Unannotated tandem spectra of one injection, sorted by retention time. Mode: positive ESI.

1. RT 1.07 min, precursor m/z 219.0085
88.9875 4
99.0013 5
125.9731 5
139.0014 7
140.9947 16
143.9818 26
157.0104 4
158.9536 15
159.0067 100
211.0327 7

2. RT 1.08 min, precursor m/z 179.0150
101.0027 100
106.0124 20
124.9635 21
134.9564 14
140.0103 68
142.9741 43
159.0066 89
174.9849 25
175.9862 11
176.9777 11

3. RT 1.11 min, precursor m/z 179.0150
97.0048 18
101.0029 100
119.0151 13
119.9320 9
134.9556 18
140.0102 52
142.9754 48
152.9682 10
159.0066 86
174.9866 11

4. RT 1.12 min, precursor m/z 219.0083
80.9884 8
99.0030 11
125.9686 8
134.9581 9
140.9940 23
143.9841 65
158.9530 23
159.0070 100
163.0551 5
219.0090 16

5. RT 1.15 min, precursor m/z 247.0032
125.0040 17
140.9955 18
143.0123 51
143.9836 40
159.0073 100
168.9164 23
168.9912 35
171.9030 43
186.9265 41
187.0012 52

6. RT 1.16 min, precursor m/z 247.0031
125.0012 26
140.9948 35
143.0121 60
143.9840 35
153.8929 36
159.0066 100
168.9877 22
171.9042 30
186.9280 40
187.0016 78

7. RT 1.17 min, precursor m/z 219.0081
69.9455 7
99.0017 8
125.9718 7
134.9554 11
140.9941 20
143.9297 13
143.9834 28
158.9552 13
159.0055 100
219.0116 11

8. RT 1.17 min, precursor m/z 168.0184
100.0001 91
101.0032 28
101.9971 51
102.9695 24
108.0164 100
109.0045 30
110.0085 20
111.0036 26
137.0126 17
138.0159 25

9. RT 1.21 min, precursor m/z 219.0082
97.0067 8
140.9956 33
143.9819 26
152.9669 7
159.0072 100
178.9443 4
200.9983 6
219.0073 13

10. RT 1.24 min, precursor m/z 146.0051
72.9364 28
77.9882 39
86.0008 26
87.9052 24
88.9656 30
95.0084 100
95.9950 29
116.9089 21
118.0019 24
134.9200 36

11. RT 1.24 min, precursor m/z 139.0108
78.9961 83
79.0194 24
87.9526 8
88.9897 31
97.0063 100
104.9573 30
105.9657 9
118.0155 28
122.9708 45
125.9559 13

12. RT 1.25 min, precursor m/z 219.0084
97.0095 9
99.0033 7
122.9890 6
125.9700 13
134.9556 11
140.9963 19
143.9829 32
158.9563 10
159.0060 100
219.0074 22

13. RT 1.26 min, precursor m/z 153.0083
78.9948 80
97.0081 100
104.9567 25
108.9884 25
109.0071 25
118.0162 37
123.0068 29
140.9786 68
141.0143 86
141.9890 50

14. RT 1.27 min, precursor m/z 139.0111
78.9966 64
88.9935 11
97.0067 100
99.0031 15
104.9569 8
106.0029 9
108.9912 11
118.0154 8
122.9673 13
124.9823 10

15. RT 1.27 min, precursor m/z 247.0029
125.0002 27
140.9960 12
143.0111 47
143.9831 37
159.0069 100
168.9914 31
171.9034 20
186.9294 50
187.0011 64
189.9160 7

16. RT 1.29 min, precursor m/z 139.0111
78.9971 12
79.0188 15
88.9896 8
95.0124 7
97.0060 100
104.9580 14
108.9878 31
120.9898 17
122.9662 14
125.9703 8

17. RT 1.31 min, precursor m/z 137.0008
77.9880 24
85.9956 8
86.9932 100
95.0084 98
95.9985 55
97.0060 18
99.0074 10
104.0130 52
116.0047 5
125.0085 10

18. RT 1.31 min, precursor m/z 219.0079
80.9935 7
97.0046 4
140.9947 12
142.9722 6
143.9825 46
145.9807 4
152.9704 5
159.0065 100
201.0012 7
219.0101 6

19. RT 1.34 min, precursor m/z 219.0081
78.9963 10
97.0072 15
122.9857 10
125.9711 12
140.9970 21
142.9749 6
143.9823 56
158.9374 6
159.0069 100
200.9989 10

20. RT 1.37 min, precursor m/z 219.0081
78.9962 7
97.0047 17
125.9717 7
134.9568 8
140.9945 35
143.9620 7
143.9827 51
152.9664 6
158.9534 11
159.0073 100

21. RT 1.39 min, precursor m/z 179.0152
97.0061 9
101.0019 52
110.0088 11
119.0143 10
134.9559 8
140.0104 22
140.9960 8
142.9709 19
143.9840 10
159.0064 100

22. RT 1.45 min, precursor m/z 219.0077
97.0072 12
122.9847 8
125.9725 11
140.9933 19
143.9614 7
143.9808 32
158.9616 7
159.0063 100
200.9965 6
219.0073 13

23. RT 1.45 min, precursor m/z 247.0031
125.0000 32
140.9969 21
143.0110 43
143.9835 18
159.0059 100
168.9166 27
168.9901 40
171.9039 23
186.9297 54
187.0017 79

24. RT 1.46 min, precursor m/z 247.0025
125.0006 33
140.9963 22
143.0103 54
143.9809 38
153.8959 26
159.0062 100
168.9896 48
171.9032 49
186.9257 44
187.0017 77

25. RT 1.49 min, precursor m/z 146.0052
71.9602 29
86.0021 63
86.9921 55
90.9468 31
95.0096 100
96.0012 85
104.0151 36
116.0048 36
134.9211 63
136.9130 40

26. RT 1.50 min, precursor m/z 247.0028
125.0014 23
143.0115 40
153.8935 18
159.0066 100
168.9169 23
168.9915 41
171.9052 23
186.9258 23
187.0010 55
204.9365 13

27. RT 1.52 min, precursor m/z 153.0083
78.9960 39
88.9907 13
97.0076 100
101.0128 20
104.9941 30
110.0173 14
118.0136 24
140.9775 16
141.0179 44
141.9893 14

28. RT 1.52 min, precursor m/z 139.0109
78.9938 34
79.0189 18
94.9732 9
97.0070 100
100.9925 6
104.9562 9
108.9896 10
110.0076 6
118.0133 10
122.9666 15

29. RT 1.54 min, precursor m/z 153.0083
78.9952 25
90.9818 9
97.0071 100
109.0109 14
110.0196 20
118.0142 11
123.0076 27
140.9766 21
141.0164 10
141.9871 29

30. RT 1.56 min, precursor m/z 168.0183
87.0194 13
100.0013 88
101.0013 37
101.9972 52
108.0163 100
109.0057 48
110.0068 16
111.0042 26
138.0188 17
138.9905 35

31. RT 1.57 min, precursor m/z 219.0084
97.0104 5
100.9426 7
122.9778 7
143.9303 11
143.9811 25
158.9543 6
159.0063 100
161.9966 4
201.0030 6
219.0081 17

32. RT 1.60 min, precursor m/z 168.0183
92.9932 25
99.9997 59
100.9915 23
101.0037 20
101.9971 88
108.0154 100
109.0058 52
110.0092 32
138.0195 65
139.9996 24

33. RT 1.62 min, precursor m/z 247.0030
90.9024 17
125.0013 23
140.9946 22
143.0126 31
143.9836 33
153.8938 19
159.0067 100
171.9042 44
186.9286 48
186.9983 48

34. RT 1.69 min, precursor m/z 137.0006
77.9857 27
83.8703 10
86.0046 13
86.9916 100
87.9267 10
95.0082 79
95.9977 92
104.0138 56
116.0073 30
125.0096 17

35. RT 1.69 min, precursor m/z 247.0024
125.0027 21
143.0114 55
143.9839 42
153.8939 23
159.0067 100
168.9174 24
168.9904 32
171.9038 51
186.9277 50
187.0015 45

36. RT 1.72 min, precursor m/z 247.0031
124.9978 18
143.0112 51
143.9830 15
153.8925 40
159.0063 100
168.9163 23
168.9907 27
171.9038 53
186.9267 47
187.0021 72

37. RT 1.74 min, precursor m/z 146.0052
88.9669 19
90.9466 94
95.0060 100
104.0121 33
108.9582 47
116.9066 18
118.9039 25
134.9210 32
135.9225 21
136.9210 44

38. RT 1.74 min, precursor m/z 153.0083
78.9936 40
97.0070 100
101.0121 24
104.9963 15
108.9901 12
110.0187 24
123.0071 25
140.9800 57
141.0163 29
141.9857 17

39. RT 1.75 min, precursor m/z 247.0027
90.9025 24
125.0009 24
143.0113 55
143.9825 32
153.8935 49
159.0058 100
168.9883 29
171.9036 78
186.9281 44
187.0008 85

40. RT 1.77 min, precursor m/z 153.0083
78.9959 56
79.0199 21
97.0076 100
104.9928 15
110.0180 30
118.0142 16
122.9670 12
123.0067 16
140.9802 23
141.0143 15

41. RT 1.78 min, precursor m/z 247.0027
90.9012 20
140.9991 21
143.0123 45
143.9813 30
159.0060 100
168.9172 26
168.9905 36
171.9027 41
186.9268 73
187.0009 48

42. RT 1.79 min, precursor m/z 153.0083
78.9966 24
79.0177 22
97.0067 100
101.0113 17
104.9958 26
110.0178 11
123.0078 17
140.9792 28
141.0144 27
141.9907 19

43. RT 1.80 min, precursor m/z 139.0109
78.9955 44
79.0175 8
90.9809 7
93.9870 5
97.0067 100
101.9979 4
104.9564 14
109.0129 6
122.9693 8

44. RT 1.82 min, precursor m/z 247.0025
90.9030 18
125.0029 23
143.0110 45
153.8928 29
159.0063 100
168.9169 27
168.9900 28
171.9026 28
186.9270 42
187.0007 61

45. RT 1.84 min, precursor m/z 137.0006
77.9869 26
78.9899 8
86.0031 42
86.9918 91
87.9997 18
95.0085 100
95.9982 100
97.0045 19
104.0138 49
116.0081 7

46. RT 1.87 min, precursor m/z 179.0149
98.0016 11
99.0015 21
101.0030 57
110.0102 12
140.0091 77
142.9749 54
149.0018 9
158.9775 9
159.0064 100
174.9839 19

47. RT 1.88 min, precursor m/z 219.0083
134.9553 6
140.9661 5
140.9960 13
141.0194 6
143.9292 6
143.9809 26
158.9548 10
159.0074 100
168.9577 7
219.0044 13

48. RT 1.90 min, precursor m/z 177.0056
86.0025 29
86.9949 25
95.0086 100
96.0058 32
104.0139 60
105.0119 19
116.0051 26
117.0011 21
118.0011 15
125.0100 21

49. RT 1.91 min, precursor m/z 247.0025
125.0014 24
143.0136 44
143.9827 44
153.8946 26
159.0060 100
168.9165 49
168.9911 46
171.9050 54
186.9267 68
187.0007 88

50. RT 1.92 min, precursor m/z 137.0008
77.9856 23
86.0038 21
86.9920 76
87.9915 6
95.0088 100
95.9981 77
96.9994 9
99.0028 6
104.0129 39
116.0105 9

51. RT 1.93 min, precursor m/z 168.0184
79.0012 10
100.0007 41
101.0040 18
101.9972 69
102.9956 11
108.0166 100
109.0075 37
111.0035 21
137.0137 15
138.0173 38

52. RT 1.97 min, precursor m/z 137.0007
76.9997 8
77.9857 23
86.0028 27
86.9922 44
95.0088 100
95.9982 62
104.0130 51
108.0139 8
116.0038 13
125.0119 12

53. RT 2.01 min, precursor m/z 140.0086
78.9670 16
78.9962 31
80.0300 20
80.9906 19
88.9904 83
97.0052 100
99.0024 72
104.9604 24
111.0080 17
117.0163 36

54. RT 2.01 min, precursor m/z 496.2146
128.0693 39
141.0673 16
152.0652 16
167.0857 64
195.0789 41
206.1026 20
213.0905 39
241.0840 19
291.1238 49
496.2196 100

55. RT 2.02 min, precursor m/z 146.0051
70.9567 52
72.9350 48
77.9863 81
86.0012 62
90.9479 45
95.0065 86
95.9985 36
104.0134 100
134.9194 60
136.9138 35

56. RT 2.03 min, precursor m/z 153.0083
78.9954 78
97.0073 100
101.0130 21
104.9962 28
109.0095 29
118.0198 14
122.9684 14
123.0054 39
140.9780 31
141.0155 45

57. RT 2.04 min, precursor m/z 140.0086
78.9614 18
78.9971 58
80.9920 36
81.0161 19
91.9700 23
97.0084 100
101.9930 15
102.9892 16
109.9744 13
124.9609 49

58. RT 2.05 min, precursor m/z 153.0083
78.9954 18
97.0073 100
101.0117 23
104.9557 12
106.9743 13
109.0115 21
110.0186 32
118.0152 19
123.0070 14
140.9790 44

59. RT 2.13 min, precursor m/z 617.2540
141.0684 30
167.0865 96
169.1001 29
195.0809 38
213.0908 100
223.0731 22
227.1065 22
259.0967 21
291.1239 26
309.1332 38

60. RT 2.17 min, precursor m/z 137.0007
77.9872 28
86.0026 13
86.9919 67
87.9981 12
95.0087 100
95.9986 61
97.0039 13
104.0137 65
116.0040 16
125.0116 10

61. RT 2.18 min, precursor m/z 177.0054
86.0023 37
95.0084 100
96.0046 34
97.0053 13
104.0140 62
105.0109 14
116.0051 29
117.0032 16
125.0109 13
147.0036 17

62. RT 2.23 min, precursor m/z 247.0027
90.9028 38
125.0005 39
143.0117 50
143.9834 33
159.0076 100
168.9158 48
168.9898 29
171.9034 63
186.9271 91
187.0020 81

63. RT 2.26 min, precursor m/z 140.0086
76.9613 7
78.9944 26
80.9925 31
97.0062 100
99.0010 34
106.9896 9
108.9891 8
117.0082 7
122.9836 8
125.9735 9

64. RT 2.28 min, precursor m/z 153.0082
78.9950 29
79.0194 25
97.0067 100
101.0117 23
104.9948 20
110.0177 20
123.0072 28
140.9800 22
141.0144 18
150.9633 12

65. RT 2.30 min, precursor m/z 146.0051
77.9778 10
86.9917 41
88.9664 15
90.9454 38
95.0084 100
95.9974 35
104.0145 66
108.9587 27
116.9077 10
134.9191 37

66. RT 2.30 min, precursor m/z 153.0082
78.9965 14
79.0200 13
97.0073 100
104.9950 21
110.0157 22
118.0155 12
123.0094 15
140.9788 27
141.0146 20
141.9882 15

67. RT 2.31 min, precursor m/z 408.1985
98.0962 19
362.1964 100
363.1989 13
408.2020 31

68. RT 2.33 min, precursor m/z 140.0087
78.9865 34
80.9923 14
86.9927 21
88.9923 14
97.0075 100
99.0018 68
106.9506 13
119.0137 50
124.9665 39
126.9555 12

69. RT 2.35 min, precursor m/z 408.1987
88.0374 11
91.0523 4
98.0959 13
208.1333 6
362.1956 100
363.1991 17
408.2016 42

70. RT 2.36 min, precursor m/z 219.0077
79.0228 7
99.0027 9
122.9890 7
134.9573 12
140.9945 17
143.9809 22
145.9873 7
158.9504 12
159.0064 100
219.0081 21

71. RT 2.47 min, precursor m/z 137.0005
77.9879 24
86.0023 35
86.9921 82
95.0089 100
95.9985 86
97.0036 9
104.0147 50
108.0094 9
116.0066 17
125.0137 11

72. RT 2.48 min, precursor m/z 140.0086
69.9802 10
78.9937 10
79.0210 11
88.9946 27
97.0062 100
99.0030 67
100.9940 16
109.9817 12
120.9903 10
125.9719 16

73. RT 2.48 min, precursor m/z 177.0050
86.0026 31
86.9984 16
95.0087 100
96.0056 30
104.0134 42
105.0109 13
116.0052 22
117.0028 24
117.9983 13
125.0097 16

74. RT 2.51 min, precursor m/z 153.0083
78.9960 34
97.0073 100
101.0117 17
104.9938 18
118.0188 21
122.9715 20
123.0063 20
140.9794 38
141.0164 23
141.9841 15

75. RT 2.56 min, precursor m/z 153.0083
78.9963 41
97.0073 100
101.0149 25
104.9623 9
108.9858 11
110.0208 19
118.0162 20
123.0040 10
140.9790 31
141.0145 27

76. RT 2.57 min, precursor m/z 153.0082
78.9969 17
79.0225 9
97.0068 100
101.0133 22
104.9952 10
110.0209 12
123.0073 9
140.9797 19
141.0161 27
141.9857 10

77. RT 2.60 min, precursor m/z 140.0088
78.9577 17
78.9948 17
88.9645 16
93.9756 17
97.0068 77
99.0025 100
101.9927 19
110.9824 17
124.9648 22
125.0013 17

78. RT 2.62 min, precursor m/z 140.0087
78.9946 45
79.0183 19
80.9920 18
88.9929 16
97.0072 72
99.0022 100
110.9931 21
117.0183 16
124.9635 23
125.9750 21

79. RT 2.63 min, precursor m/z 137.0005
77.9873 29
85.9791 7
86.0032 17
86.9916 90
87.9987 8
95.0078 100
95.9976 56
104.0139 65
116.0043 37
125.0108 6

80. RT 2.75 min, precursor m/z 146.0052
72.9372 50
86.9928 78
90.9449 49
95.0096 88
95.9977 37
97.0063 35
100.9442 37
103.9913 34
104.0136 100
134.9185 82

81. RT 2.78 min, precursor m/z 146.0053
72.9362 25
86.9941 46
95.0086 100
95.9995 29
100.9437 26
104.0186 42
108.9530 24
116.9077 19
118.9061 22
119.9396 23

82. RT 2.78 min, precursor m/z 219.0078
78.9948 11
96.9996 10
99.0024 13
125.9759 11
140.9951 27
143.9825 55
158.9552 33
159.0058 100
170.9929 11
176.9803 9

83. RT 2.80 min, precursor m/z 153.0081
74.9316 12
90.9790 11
97.0069 100
101.0121 11
117.0030 7
118.0156 8
123.0091 17
140.9787 10
141.0142 26
141.9879 14

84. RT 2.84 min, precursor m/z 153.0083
74.9296 15
78.9961 75
90.9814 16
97.0067 100
101.0122 20
108.9897 16
123.0056 22
123.9783 20
140.9800 17
141.0166 29

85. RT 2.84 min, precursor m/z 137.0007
76.9971 10
77.9865 21
86.0031 42
86.9924 87
95.0088 100
95.9983 98
97.0028 10
104.0139 64
107.0007 7
116.0047 16

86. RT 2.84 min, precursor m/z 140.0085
78.9965 40
80.9902 43
88.9913 23
90.9901 21
97.0060 100
98.0077 12
98.9790 18
99.0021 90
109.0009 27
124.9691 37

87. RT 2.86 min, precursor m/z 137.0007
76.9967 9
77.9865 30
86.0018 30
86.9927 82
87.9950 12
95.0090 100
95.9986 85
99.0057 10
104.0136 45
116.0052 14

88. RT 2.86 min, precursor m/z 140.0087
78.9958 75
88.9902 32
97.0079 84
99.0024 100
106.9588 32
108.9616 19
117.0137 17
124.9663 88
124.9982 21
125.9781 29

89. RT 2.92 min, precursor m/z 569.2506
95.0849 15
203.1807 20
219.0167 22
237.0284 37
425.0986 100
427.3595 15
467.1095 44
491.2434 100
491.7456 61
492.2491 20

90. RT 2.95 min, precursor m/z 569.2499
203.1806 27
219.0152 14
237.0270 42
407.0837 13
425.0988 86
426.1031 12
467.1067 43
491.2418 100
491.7439 49
492.2458 16

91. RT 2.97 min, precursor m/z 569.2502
95.0850 19
191.1793 19
203.1800 19
237.0303 35
279.0329 16
425.0970 65
467.1050 37
491.2440 100
491.7488 55
492.2482 19

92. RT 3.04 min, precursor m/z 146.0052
70.9566 53
75.0498 28
78.0004 24
86.9952 29
90.9462 64
95.0083 48
95.9984 30
117.9709 26
125.0072 35
134.9178 100

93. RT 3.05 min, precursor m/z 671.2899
73.0271 9
237.0278 19
261.0292 11
279.0359 22
338.0878 9
566.2717 29
566.7722 18
632.2923 100
632.7920 49
633.2974 13

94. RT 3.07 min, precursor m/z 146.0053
70.9601 19
71.9291 31
72.9353 39
86.9904 58
90.9464 65
95.0081 90
95.9977 100
116.0033 24
116.9102 48
134.9201 41

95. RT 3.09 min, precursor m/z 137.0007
76.9952 8
77.9862 28
86.0039 33
86.9923 100
95.0083 67
95.9979 83
97.0055 18
104.0140 41
116.0053 18
125.0096 8

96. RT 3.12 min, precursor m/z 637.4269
109.1007 60
175.1485 36
189.1626 86
217.1583 42
403.3371 62
421.3501 51
583.4022 43
601.4084 49
619.4241 100
620.4335 36

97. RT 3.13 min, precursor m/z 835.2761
123.0431 15
127.0388 66
189.0919 16
217.0869 32
221.0813 15
239.0913 59
333.1341 96
334.1364 12
351.1443 100
352.1475 17

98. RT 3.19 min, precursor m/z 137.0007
77.9873 38
86.9914 78
87.9257 6
95.0078 100
95.9980 82
97.0042 11
102.9524 7
104.0134 22
116.0035 8
125.0069 11

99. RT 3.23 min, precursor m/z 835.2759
123.0443 42
127.0395 71
189.0904 32
217.0835 39
239.0909 50
257.1040 20
333.1338 86
334.1447 16
351.1416 100
352.1478 38

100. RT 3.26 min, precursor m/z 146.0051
86.9909 25
87.9954 11
90.9474 12
95.0080 100
96.0007 17
104.0116 40
108.9230 11
116.0059 13
135.9605 14
136.9169 19

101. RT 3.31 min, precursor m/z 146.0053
86.0049 46
86.9937 31
88.9684 49
90.9471 56
95.0089 67
95.9981 100
100.9377 32
104.0134 41
134.9183 42
136.9184 29

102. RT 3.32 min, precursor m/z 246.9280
124.9998 21
143.0132 34
143.9808 41
153.8921 25
159.0067 82
168.9166 50
168.9911 28
171.9040 62
186.9263 100
187.0017 65

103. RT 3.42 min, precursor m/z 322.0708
95.0084 45
107.0047 29
108.9959 61
127.0027 36
135.0457 100
151.0739 72
163.0279 51
166.0591 30
178.0484 54
187.0525 43

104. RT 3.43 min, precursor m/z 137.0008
76.9979 14
77.9853 17
86.0032 27
86.9920 71
87.9972 5
94.9848 5
95.0092 100
95.9985 53
104.0140 72
116.0054 11

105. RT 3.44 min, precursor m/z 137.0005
77.9876 26
85.9729 8
86.0028 30
86.9914 69
87.9947 6
95.0090 100
95.9980 79
97.0025 8
104.0117 23
116.0055 15

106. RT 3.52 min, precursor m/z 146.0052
72.9367 21
77.9879 26
86.9916 23
87.9046 23
88.9562 23
89.9013 24
90.9467 36
95.0088 100
100.9522 21
138.9725 40

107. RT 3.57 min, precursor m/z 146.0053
70.9560 67
72.9362 65
90.9470 85
95.0090 100
104.0135 75
106.9330 49
108.9566 57
130.9685 63
134.9203 79
135.9188 53

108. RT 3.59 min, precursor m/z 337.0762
107.0487 11
145.0168 39
151.0755 100
165.0529 35
178.0479 19
180.9848 10
205.0207 14
229.0603 42
259.0124 18
309.0648 12

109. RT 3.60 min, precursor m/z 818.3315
151.0751 92
165.0538 57
189.0905 30
201.0921 26
203.0707 41
219.1030 28
231.0983 25
263.0903 33
365.1388 32
383.1477 100

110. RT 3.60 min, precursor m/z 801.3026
151.0757 100
165.0547 46
189.0908 37
203.0708 39
219.1037 23
263.0906 24
353.1389 38
365.1415 32
383.1501 39
384.1492 25

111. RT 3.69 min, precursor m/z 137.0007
77.9881 22
86.0012 17
86.9924 61
87.9983 14
95.0081 71
95.9982 100
104.0149 42
108.0095 8
118.9937 8
125.0099 18

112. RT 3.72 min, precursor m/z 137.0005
77.9876 31
86.0027 31
86.9919 70
95.0083 100
95.9986 100
97.0028 14
104.0148 73
105.0050 11
107.0017 11
116.0044 32

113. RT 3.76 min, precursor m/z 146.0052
72.9361 13
86.9921 34
95.0084 100
95.9963 27
96.9999 14
104.0137 30
108.9581 21
116.0027 17
134.9214 20
136.9182 14

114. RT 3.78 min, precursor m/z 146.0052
86.9936 14
89.9022 11
95.0095 100
95.0603 9
104.0127 25
113.0181 10
116.0043 9
116.9084 10
134.9212 14
136.9146 10

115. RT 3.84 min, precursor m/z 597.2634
104.1040 23
105.0318 39
295.1690 23
419.1788 100
437.1881 57
443.1570 28
479.1823 95
521.1809 36
528.5062 38
539.1859 25

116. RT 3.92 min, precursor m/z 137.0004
77.9857 29
86.0030 14
86.9918 97
87.9942 8
95.0083 94
95.9976 100
99.0040 12
104.0133 30
105.0143 10
116.0059 26

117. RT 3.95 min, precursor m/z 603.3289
203.0499 3
423.2721 20
424.2733 3
441.2836 23
442.2892 3
603.3373 100

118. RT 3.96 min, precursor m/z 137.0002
77.9855 18
85.9981 18
86.9917 58
87.9970 14
95.0088 100
95.9984 65
116.0032 27
116.9940 16
125.0091 27
125.9936 17

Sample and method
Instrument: Maxis II HD Bruker q-TOF
Run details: run type: standard
Title: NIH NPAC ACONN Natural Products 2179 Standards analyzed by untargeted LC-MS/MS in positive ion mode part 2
